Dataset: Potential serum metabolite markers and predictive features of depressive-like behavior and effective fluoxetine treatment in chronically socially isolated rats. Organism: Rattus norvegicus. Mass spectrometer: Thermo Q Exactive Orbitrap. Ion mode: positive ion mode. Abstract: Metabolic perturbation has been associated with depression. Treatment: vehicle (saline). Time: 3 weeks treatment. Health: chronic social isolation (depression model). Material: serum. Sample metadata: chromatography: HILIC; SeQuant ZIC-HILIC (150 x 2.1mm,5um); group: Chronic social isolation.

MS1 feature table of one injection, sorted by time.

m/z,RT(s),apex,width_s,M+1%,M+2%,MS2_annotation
83.0602,17,5.4e7,18,-,-,
83.0602,46,4.2e7,14,-,-,
429.3718,52,1.9e7,10,35,5,
447.3822,52,1.7e6,10,29,-,C29H51O3+
235.0893,56,5.7e7,17,-,-,C12H15N2OS+
369.3505,56,1.7e7,10,29,-,C27H45+
308.2785,56,5.4e6,13,-,-,C16H38NO4+
228.1952,56,4.3e6,13,13,-,C13H26NO2+
244.1900,56,2.5e6,17,-,-,
301.2152,56,2.2e6,10,-,-,
367.3349,56,2.0e6,10,-,-,
872.7668,56,1.9e6,13,59,-,
874.7820,56,1.9e6,13,60,-,
118.0648,56,1.8e6,13,-,-,
119.0852,56,1.8e6,10,-,-,
445.3664,56,1.8e6,10,33,-,
424.3620,59,5.9e6,10,-,-,
237.1049,59,4.1e6,13,-,-,
181.0789,59,3.0e6,10,-,-,
83.0602,62,1.4e8,17,0,-,
195.1223,62,6.8e6,10,-,-,
84.0635,62,6.6e6,20,2,-,
146.0597,62,5.9e6,10,-,-,C9H8NO+
100.0754,62,4.5e6,13,-,-,
239.1482,62,4.5e6,10,-,-,
251.0841,62,4.1e6,10,12,-,C12H15N2O2S+
73.0647,62,3.2e6,10,-,-,
300.2008,62,2.4e6,10,-,-,
179.1174,62,2.3e6,10,-,-,C10H15N2O+
210.1483,66,2.1e6,13,-,-,C12H20NO2+
83.0602,69,7.8e7,20,0,-,
254.0933,69,4.7e7,14,14,32,C13H17ClNO2+
240.0779,69,4.7e7,14,13,32,C12H15ClNO2+
205.0409,69,1.7e7,14,-,-,C12H10ClO+
223.0514,69,1.5e7,14,12,32,
177.0461,69,8.3e6,14,-,-,C11H10Cl+
152.1066,69,5.8e6,14,-,-,C9H14NO+
207.0380,69,5.2e6,14,12,-,
179.0431,69,2.6e6,14,11,16,
142.0774,69,2.2e6,14,-,-,
223.1685,69,2.0e6,14,-,-,
386.1352,72,1.9e6,21,19,28,
183.1013,76,2.9e6,14,-,-,C10H15O3+
236.0831,76,2.0e6,11,-,-,C13H15ClNO+
202.0858,79,6.2e6,14,-,-,
146.0597,79,3.9e6,14,10,-,
251.0841,79,3.4e6,11,-,-,C12H15N2O2S+
240.0781,83,1.2e8,14,13,32,
205.0411,83,5.3e6,14,-,-,C12H10ClO+
177.0462,83,4.8e6,14,11,28,C11H10Cl+
163.0305,83,1.8e6,14,-,-,C10H8Cl+
195.1223,86,4.3e6,14,9,-,
239.1483,90,3.7e6,13,-,-,
256.1746,90,1.9e6,20,-,-,
146.9800,90,1.9e6,46,3,-,
123.0550,93,1.0e8,10,-,-,Nicotinamide; C6H6N2O [M+H]+
162.0545,93,4.8e6,13,-,-,
249.0684,93,4.5e6,10,-,-,
281.0581,93,3.6e6,13,-,-,
100.0754,93,2.8e6,26,6,-,
95.0602,93,2.6e6,121,-,-,C5H7N2+
124.0389,93,2.4e6,13,-,-,
164.0701,93,1.9e6,10,-,-,
344.2266,93,1.7e6,10,-,-,
146.0597,96,3.5e6,10,8,-,
251.0840,96,3.1e6,10,-,-,
206.1382,96,2.7e6,10,-,-,
111.0550,96,2.3e6,13,-,-,
81.0446,103,6.3e6,55,-,-,C4H5N2+
83.0603,106,6.7e7,13,6,-,
220.1175,106,6.1e6,10,-,-,pantothenic acid; C9H17NO5 [M+H]+
153.0655,109,4.0e7,13,8,-,C7H8N2O2 [M+H]+
177.0654,109,2.0e7,10,9,1,
386.1354,109,1.8e7,13,17,29,
154.0495,109,8.2e6,13,6,-,C7H8NO3+
136.0390,109,3.0e6,10,-,-,C7H6NO2+
168.0384,116,1.1e7,16,-,-,
475.3335,116,2.3e6,13,32,-,
100.0754,116,1.8e6,29,-,-,
162.0544,116,1.8e6,10,-,-,
649.4740,122,9.1e6,13,46,11,
185.1280,122,2.7e6,13,-,-,C9H17N2O2+
224.0832,125,5.7e8,23,13,32,C12H15ClNO+
207.0567,125,1.4e8,23,13,31,C12H12ClO+
83.0602,125,8.6e7,52,4,-,
166.0414,125,5.7e7,23,9,31,C9H9ClN+
125.0150,125,5.3e7,23,0,30,C7H6Cl+
179.0618,125,3.6e7,23,10,31,C11H12Cl+
206.0727,125,7.7e6,23,13,29,
163.0305,125,4.6e6,23,12,35,C10H8Cl+
126.0183,125,3.9e6,23,3,31,
189.0461,125,3.8e6,23,14,33,C12H10Cl+
165.0098,125,3.3e6,26,8,31,
165.0462,125,2.4e6,26,-,-,
224.0922,129,3.0e6,26,-,-,
254.0934,132,1.3e7,26,16,32,C13H17ClNO2+
225.0809,132,2.2e6,22,-,-,
83.0602,141,7.4e7,30,5,-,
267.1155,145,7.7e6,16,13,5,
144.9819,145,2.1e6,13,-,-,
100.0755,148,2.4e6,20,-,-,
81.0447,155,4.9e6,20,-,-,
86.0598,158,2.7e6,10,7,-,
150.0581,161,1.3e7,13,5,4,
251.1206,161,7.1e6,10,13,4,
649.4742,161,3.3e6,10,44,-,
402.1304,165,1.6e7,16,20,31,
86.0598,165,5.1e6,13,4,-,
170.0807,168,2.6e6,13,7,-,C8H12NO3+
400.1146,171,4.5e6,16,19,26,
84.0635,171,3.5e6,43,-,-,
144.9818,171,2.8e6,33,4,46,
184.0600,174,4.1e6,13,9,-,
217.1176,174,2.4e6,13,-,-,C9H17N2O4+
130.0495,174,1.8e6,16,-,-,
162.0541,174,1.8e6,13,-,-,
81.0446,178,5.4e6,39,-,-,
162.0579,181,9.3e7,13,7,4,
83.0602,181,8.4e7,42,5,-,
166.0649,181,2.1e7,13,3,4,
317.0611,181,5.8e6,13,12,-,
554.1524,184,2.2e6,13,-,-,
238.1089,187,7.5e6,19,16,99,
238.1150,187,3.1e6,19,10,51,
165.0462,187,2.3e6,19,-,-,
238.0791,187,1.9e6,19,-,-,
238.0989,191,1.5e9,19,14,32,
207.0567,191,5.9e7,19,13,31,C12H12ClO+
125.0150,191,5.5e7,19,7,31,C7H6Cl+
166.0415,191,5.1e7,19,10,32,C9H9ClN+
179.0618,191,2.6e7,19,10,29,C11H12Cl+
220.0883,191,2.2e7,19,13,29,C13H15ClN+
332.3300,191,4.4e6,13,-,-,
163.0305,191,4.3e6,19,10,29,C10H8Cl+
152.0258,191,4.2e6,19,8,30,
189.0461,191,3.7e6,19,12,27,C12H10Cl+
165.0098,191,3.3e6,19,6,27,
128.0618,191,2.5e6,19,-,-,
251.1207,191,2.5e6,13,-,-,C13H19N2OS+
241.0935,191,2.5e6,19,-,-,
151.0305,191,1.8e6,19,10,18,C9H8Cl+
304.2990,194,4.7e6,13,-,-,C21H38N [M]+
267.1155,197,2.0e6,13,-,-,
83.0602,203,7.9e7,13,-,-,
240.0784,203,2.2e7,13,13,32,
81.0446,203,5.4e6,16,-,-,
223.0515,203,2.0e6,13,-,-,C12H12ClO2+
298.3458,207,5.4e6,13,21,-,C20H44N+
100.0754,207,4.4e6,13,-,-,
61.0398,210,6.5e8,13,0,-,
121.0718,210,1.5e7,9,-,-,
62.0431,210,9.2e6,16,-,-,
61.0398,213,5.9e8,13,0,-,
102.0660,213,1.1e8,13,4,-,
62.0367,213,6.2e6,16,-,-,
100.0755,213,3.7e6,9,-,-,
284.3303,213,2.5e6,13,20,-,C19H42N+
224.0833,216,4.2e8,13,13,33,C12H15ClNO+
61.0398,216,2.6e8,10,0,1,
207.0568,216,1.1e8,13,13,30,C12H12ClO+
125.0150,216,4.8e7,13,7,31,C7H6Cl+
166.0415,216,4.6e7,13,9,31,C9H9ClN+
179.0619,216,2.9e7,13,12,29,C11H12Cl+
206.0728,216,6.4e6,13,11,26,
163.0306,216,3.6e6,13,8,31,
189.0462,216,3.0e6,13,13,36,C12H10Cl+
165.0099,216,2.8e6,13,9,32,
165.0463,216,1.9e6,13,-,-,
242.2833,219,2.4e6,13,-,-,
286.3094,223,7.1e7,13,20,-,
256.2990,226,6.7e6,16,17,-,C17H38N+
258.2642,226,2.3e6,13,-,-,
258.2784,229,3.5e8,16,17,1,
61.0398,229,2.1e7,23,-,-,
478.3810,229,1.0e7,13,29,-,
144.9818,229,3.5e6,62,4,39,
228.2678,232,1.9e7,13,15,-,C15H34N+
487.5182,232,7.4e6,10,-,-,
254.0932,232,3.9e6,13,-,-,
221.1103,236,1.9e9,16,12,4,Xylazine; C12H16N2S [M+H]+
230.2471,236,2.8e8,10,15,1,
83.0602,236,8.3e7,26,-,-,
450.3498,236,1.7e7,10,-,-,
504.2084,236,1.2e7,13,27,-,
222.1087,236,9.7e6,16,-,-,
441.2130,236,3.3e6,13,-,-,C24H33N4S2+
477.1891,236,3.1e6,13,24,-,
164.0524,236,2.7e6,13,-,-,C9H10NS+
200.2369,239,1.5e7,13,-,-,C13H30N+
133.0605,239,4.1e6,13,-,-,
81.0446,242,5.8e6,20,-,-,C4H5N2+
238.0988,245,1.0e9,13,14,32,Ketamine; C13H16ClNO [M+H]+
207.0567,245,3.8e7,13,12,31,C12H12ClO+
125.0150,245,3.7e7,13,5,30,C7H6Cl+
166.0414,245,3.5e7,13,8,31,
179.0617,245,1.6e7,10,12,31,C11H12Cl+
220.0883,245,1.5e7,13,-,-,C13H15ClN+
239.0968,245,4.7e6,13,-,-,
84.0635,245,4.0e6,49,-,-,
222.0854,245,3.9e6,13,16,-,
